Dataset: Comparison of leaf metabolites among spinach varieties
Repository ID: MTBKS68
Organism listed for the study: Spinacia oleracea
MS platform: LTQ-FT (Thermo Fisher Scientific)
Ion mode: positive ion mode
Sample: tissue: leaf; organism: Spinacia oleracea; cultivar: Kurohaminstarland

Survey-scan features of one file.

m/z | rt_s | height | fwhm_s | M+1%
825.389 | 2036 | 2.2e4 | 18 | 49
198.185 | 2036 | 6.4e3 | 10 | -
266.233 | 2039 | 2.0e4 | 16 | -
541.280 | 2039 | 2.0e4 | 23 | -
842.416 | 2039 | 1.7e4 | 20 | -
988.503 | 2039 | 1.4e4 | 12 | -
781.435 | 2043 | 3.9e4 | 10 | 45
224.185 | 2043 | 1.2e4 | 126 | -
726.358 | 2043 | 7.2e3 | 55 | -
280.248 | 2043 | 5.3e3 | 16 | -
405.459 | 2043 | 4.8e3 | 16 | -
609.264 | 2045 | 1.2e4 | 27 | -
379.038 | 2047 | 3.0e4 | 33 | -
236.184 | 2049 | 3.4e4 | 18 | -
266.232 | 2049 | 3.1e4 | 37 | -
376.045 | 2049 | 6.4e3 | 16 | -
599.408 | 2053 | 6.8e3 | 12 | -
651.133 | 2055 | 1.7e4 | 8 | -
609.262 | 2055 | 1.3e4 | 130 | 31
856.522 | 2055 | 8.1e3 | 27 | 61
142.097 | 2061 | 2.3e4 | 33 | -
711.154 | 2063 | 3.5e4 | 11 | 44
378.042 | 2063 | 7.7e3 | 124 | -
376.029 | 2065 | 2.0e4 | 159 | -
1120.727 | 2065 | 1.4e4 | 61 | -
1123.675 | 2067 | 2.2e4 | 83 | -
142.098 | 2070 | 1.5e4 | 13 | -
1004.269 | 2070 | 6.4e3 | 26 | -
570.325 | 2072 | 9.7e3 | 15 | -
1004.071 | 2074 | 3.7e4 | 63 | 36
381.035 | 2074 | 1.3e4 | 65 | -
1140.653 | 2074 | 1.1e4 | 77 | -
188.020 | 2074 | 9.4e3 | 23 | -
470.356 | 2076 | 2.0e4 | 125 | -
681.144 | 2078 | 3.3e4 | 11 | -
812.418 | 2078 | 8.0e3 | 23 | -
1029.326 | 2078 | 7.9e3 | 23 | -
780.553 | 2078 | 5.8e3 | 13 | -
1004.321 | 2080 | 4.6e4 | 36 | -
1004.572 | 2080 | 4.6e4 | 46 | -
